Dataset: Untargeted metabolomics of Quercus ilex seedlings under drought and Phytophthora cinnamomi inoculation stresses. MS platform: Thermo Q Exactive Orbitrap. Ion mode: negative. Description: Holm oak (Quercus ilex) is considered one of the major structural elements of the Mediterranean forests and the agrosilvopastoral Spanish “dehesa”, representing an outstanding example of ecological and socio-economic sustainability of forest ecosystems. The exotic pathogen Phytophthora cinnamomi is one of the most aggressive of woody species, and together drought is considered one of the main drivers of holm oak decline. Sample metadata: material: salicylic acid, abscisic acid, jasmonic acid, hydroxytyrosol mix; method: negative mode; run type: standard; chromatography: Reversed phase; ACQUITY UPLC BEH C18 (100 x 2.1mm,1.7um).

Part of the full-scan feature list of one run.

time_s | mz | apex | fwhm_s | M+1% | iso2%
252 | 112.9456 | 2.8e5 | 13 | - | -
252 | 99.0087 | 1.8e5 | 115 | - | -
253 | 113.0243 | 3.7e5 | 19 | - | -
254 | 113.5568 | 4.0e5 | 12 | - | -
254 | 96.9662 | 2.9e5 | 9 | - | -
254 | 273.0978 | 9.6e4 | 3 | - | -
254 | 346.8421 | 8.7e4 | 7 | - | -
254 | 113.0128 | 9.3e4 | 10 | - | -
257 | 112.4214 | 5.4e5 | 4 | - | -
257 | 330.8699 | 7.6e4 | 7 | - | -
258 | 309.9005 | 1.0e5 | 6 | - | -
258 | 128.0352 | 9.0e4 | 16 | - | -
258 | 128.9671 | 7.8e4 | 40 | - | -
258 | 375.8428 | 7.8e4 | 27 | - | -
258 | 345.8342 | 7.7e4 | 36 | - | -
259 | 134.8944 | 3.3e5 | 146 | - | -
259 | 96.5196 | 1.2e5 | 24 | - | -
259 | 197.8077 | 8.7e4 | 12 | - | -
260 | 136.8914 | 1.4e5 | 68 | - | -
260 | 114.9514 | 1.2e5 | 8 | - | -
261 | 112.4198 | 1.0e6 | 15 | - | -
261 | 97.4220 | 1.1e5 | 21 | - | -
261 | 451.8197 | 8.2e4 | 18 | - | -
263 | 356.8303 | 7.5e4 | 14 | - | -
263 | 217.0714 | 2.8e5 | 3 | - | -
263 | 112.4236 | 1.2e5 | 11 | - | -
263 | 112.4151 | 9.4e4 | 6 | - | -
264 | 112.4208 | 6.4e5 | 8 | - | -
265 | 113.5550 | 1.0e6 | 14 | - | -
265 | 349.0922 | 3.5e5 | 3 | - | -
265 | 112.9590 | 1.6e5 | 30 | - | -
265 | 97.4223 | 1.2e5 | 19 | - | -
265 | 157.0116 | 1.0e5 | 73 | - | -
265 | 238.8804 | 8.7e4 | 59 | - | -
266 | 112.9642 | 9.7e4 | 14 | - | -
267 | 165.0189 | 2.4e5 | 28 | - | -
267 | 187.0974 | 1.1e5 | 110 | - | -
267 | 113.5559 | 6.5e5 | 5 | - | -
267 | 458.8881 | 8.8e4 | 25 | - | -
267 | 280.9256 | 7.8e4 | 46 | - | -
268 | 114.9515 | 8.1e4 | 12 | - | -
269 | 239.0921 | 2.2e5 | 3 | - | -
271 | 112.4235 | 1.2e5 | 11 | - | -
271 | 116.9329 | 1.0e5 | 6 | - | -
271 | 421.8827 | 8.4e4 | 102 | - | -
272 | 243.1232 | 3.2e5 | 4 | - | -
272 | 112.9459 | 2.8e5 | 32 | - | -
272 | 92.9278 | 1.1e5 | 11 | - | -
272 | 113.5505 | 1.1e5 | 22 | - | -
272 | 426.8560 | 8.7e4 | 126 | - | -
273 | 259.1182 | 4.6e5 | 3 | - | -
273 | 304.8743 | 1.4e5 | 28 | - | -
274 | 112.9584 | 1.5e5 | 12 | - | -
274 | 371.8494 | 9.8e4 | 48 | - | -
274 | 164.9443 | 9.6e4 | 72 | - | -
274 | 329.8379 | 9.2e4 | 23 | - | -
275 | 241.1078 | 1.9e5 | 5 | - | -
275 | 185.0816 | 7.9e4 | 40 | - | -
275 | 113.5565 | 6.2e5 | 4 | - | -
275 | 286.9089 | 7.9e4 | 5 | - | -
275 | 135.0448 | 7.7e4 | 22 | - | -
277 | 112.8492 | 1.1e5 | 32 | - | -
278 | 113.5547 | 8.3e5 | 10 | - | -
278 | 361.1287 | 4.0e5 | 3 | - | -
278 | 257.1027 | 1.1e5 | 4 | - | -
278 | 276.8836 | 8.0e4 | 18 | - | -
278 | 72.9930 | 7.8e4 | 7 | - | -
278 | 173.0817 | 7.5e4 | 22 | - | -
280 | 112.4199 | 8.4e5 | 7 | - | -
280 | 215.8680 | 1.0e5 | 57 | - | -
280 | 281.8453 | 8.9e4 | 14 | - | -
280 | 260.8879 | 7.7e4 | 10 | - | -
280 | 96.5199 | 9.9e4 | 11 | - | -
280 | 113.9844 | 9.8e4 | 15 | - | -
280 | 128.9494 | 7.8e4 | 6 | - | -
281 | 113.0243 | 3.4e5 | 12 | - | -
281 | 113.5708 | 1.1e5 | 113 | - | -
282 | 266.9046 | 1.2e5 | 70 | - | -
282 | 112.9613 | 1.2e5 | 16 | - | -
283 | 341.1001 | 1.5e5 | 3 | - | -
283 | 342.8736 | 1.1e5 | 25 | - | -
283 | 320.8861 | 9.6e4 | 35 | - | -
283 | 199.9399 | 7.9e4 | 31 | - | -
284 | 149.0241 | 3.5e5 | 5 | - | -
284 | 259.1182 | 2.4e5 | 2 | - | -
284 | 420.8402 | 1.5e5 | 58 | - | -
284 | 311.1109 | 1.4e5 | 4 | - | -
284 | 248.9734 | 7.6e4 | 11 | - | -
284 | 283.1336 | 3.1e5 | 3 | - | -
284 | 413.1210 | 1.8e5 | 3 | - | -
284 | 172.0231 | 8.4e4 | 28 | - | -
284 | 113.5611 | 7.7e4 | 6 | - | -
285 | 227.9126 | 2.2e5 | 141 | - | -
285 | 257.1027 | 1.6e5 | 4 | - | -
285 | 346.8858 | 1.5e5 | 103 | - | -
285 | 114.9516 | 8.8e4 | 28 | - | -
286 | 159.0661 | 2.0e5 | 6 | - | -
286 | 112.9657 | 1.2e5 | 21 | - | -
286 | 343.9053 | 1.1e5 | 59 | - | -
286 | 443.8644 | 8.3e4 | 5 | - | -
287 | 96.9600 | 6.9e5 | 10 | - | -
287 | 112.9466 | 2.6e5 | 17 | - | -
287 | 390.8494 | 7.7e4 | 18 | - | -
287 | 238.8804 | 7.5e4 | 28 | - | -
288 | 112.9981 | 2.1e5 | 28 | - | -
288 | 113.0027 | 1.2e5 | 28 | - | -
288 | 142.9960 | 1.0e5 | 103 | - | -
288 | 241.1078 | 9.6e4 | 5 | - | -
288 | 179.1075 | 3.7e5 | 3 | - | -
288 | 239.0921 | 3.2e5 | 3 | - | -
288 | 112.9589 | 1.6e5 | 13 | - | -
289 | 113.0240 | 3.5e5 | 6 | - | -
289 | 112.4282 | 9.2e4 | 8 | - | -
290 | 96.9661 | 3.1e5 | 5 | - | -
290 | 143.0710 | 1.0e5 | 125 | - | -
290 | 309.8559 | 1.0e5 | 19 | - | -
290 | 113.5472 | 9.2e4 | 37 | - | -
290 | 112.9537 | 8.7e4 | 40 | - | -
290 | 262.9207 | 7.9e4 | 15 | - | -
290 | 138.9873 | 7.5e4 | 11 | - | -
291 | 112.4218 | 4.6e5 | 4 | - | -
292 | 110.9853 | 8.1e4 | 18 | - | -
293 | 112.4052 | 7.6e4 | 13 | - | -
294 | 139.0035 | 1.5e5 | 104 | - | -
295 | 171.0660 | 3.9e5 | 4 | - | -
295 | 168.9891 | 3.1e5 | 55 | - | -
295 | 100.0040 | 7.6e4 | 32 | - | -
296 | 96.9600 | 6.4e5 | 3 | - | -
296 | 319.0817 | 2.3e5 | 5 | - | -
296 | 237.0612 | 1.2e5 | 19 | - | -
296 | 116.9240 | 1.0e5 | 19 | - | -
297 | 91.4600 | 9.6e4 | 21 | - | -
297 | 156.9295 | 8.1e4 | 11 | - | -
298 | 184.9567 | 2.3e5 | 133 | - | -
298 | 212.9789 | 1.9e5 | 89 | - | -
298 | 257.1028 | 1.3e5 | 5 | - | -
298 | 229.1077 | 1.1e5 | 3 | - | -
298 | 132.9423 | 8.0e4 | 14 | - | -
299 | 113.5544 | 7.8e5 | 8 | - | -
299 | 300.9187 | 8.8e4 | 39 | - | -
299 | 488.8276 | 8.2e4 | 52 | - | -
300 | 89.0243 | 8.6e5 | 7 | - | -
300 | 320.8862 | 9.2e4 | 7 | - | -
300 | 172.0230 | 8.0e4 | 26 | - | -
301 | 96.9662 | 2.7e5 | 11 | - | -
301 | 445.8538 | 1.2e5 | 54 | - | -
301 | 296.8705 | 7.8e4 | 4 | - | -
301 | 113.5604 | 8.0e4 | 7 | - | -
302 | 223.0973 | 8.5e5 | 3 | - | -
302 | 115.9958 | 8.6e4 | 15 | - | -
303 | 413.1213 | 4.6e5 | 3 | - | -
303 | 443.1107 | 3.2e5 | 3 | - | -
303 | 138.0194 | 1.7e5 | 48 | - | -
303 | 185.0817 | 7.8e4 | 28 | - | -
305 | 323.0896 | 8.4e5 | 3 | 15 | -
305 | 113.5561 | 8.4e5 | 3 | - | -
305 | 345.0715 | 4.3e5 | 4 | - | -
305 | 361.0875 | 3.0e5 | 4 | - | -
305 | 339.1054 | 2.0e5 | 3 | - | -
305 | 370.0347 | 1.6e5 | 3 | - | -
305 | 283.0714 | 1.1e5 | 3 | - | -
305 | 248.9733 | 1.1e5 | 22 | - | -
305 | 261.0896 | 9.9e4 | 5 | - | -
306 | 112.4201 | 8.3e5 | 6 | - | -
306 | 96.9600 | 6.4e5 | 17 | - | -
306 | 413.0590 | 1.0e5 | 4 | - | -
306 | 113.9844 | 1.0e5 | 11 | - | -
306 | 96.5202 | 8.6e4 | 28 | - | -
306 | 158.9281 | 8.3e4 | 15 | - | -
306 | 113.5543 | 7.3e5 | 3 | - | -
306 | 273.1342 | 1.2e5 | 4 | - | -
306 | 159.9390 | 9.1e4 | 80 | - | -
307 | 112.4171 | 1.4e5 | 15 | - | -
308 | 113.0242 | 4.1e5 | 23 | - | -
308 | 238.9101 | 9.6e4 | 55 | - | -
308 | 116.9240 | 9.3e4 | 12 | - | -
309 | 101.9409 | 1.5e5 | 118 | - | -
309 | 224.8030 | 8.8e4 | 47 | - | -
309 | 112.4258 | 8.7e4 | 19 | - | -
310 | 112.4207 | 6.5e5 | 8 | - | -
310 | 207.0119 | 1.7e5 | 12 | - | -
310 | 262.9207 | 8.1e4 | 12 | - | -
311 | 400.8560 | 1.1e5 | 78 | - | -
312 | 112.4189 | 7.4e5 | 4 | - | -
312 | 113.5561 | 7.3e5 | 3 | - | -
312 | 186.1134 | 2.1e5 | 10 | - | -
312 | 119.9075 | 1.4e5 | 68 | - | -
312 | 215.8681 | 9.6e4 | 30 | - | -
312 | 97.4229 | 8.4e4 | 7 | - | -
312 | 128.0351 | 7.8e4 | 24 | - | -
312 | 165.8943 | 7.5e4 | 5 | - | -
314 | 144.0451 | 8.5e4 | 21 | - | -
314 | 113.5534 | 4.8e5 | 6 | - | -
314 | 128.9283 | 7.6e4 | 9 | - | -
315 | 112.4212 | 4.6e5 | 6 | - | -
315 | 118.0296 | 1.8e5 | 294 | - | -
315 | 113.5572 | 1.1e5 | 4 | - | -
315 | 362.9019 | 9.5e4 | 54 | - | -
316 | 222.9153 | 3.4e5 | 97 | - | -
316 | 190.0143 | 8.7e4 | 11 | - | -
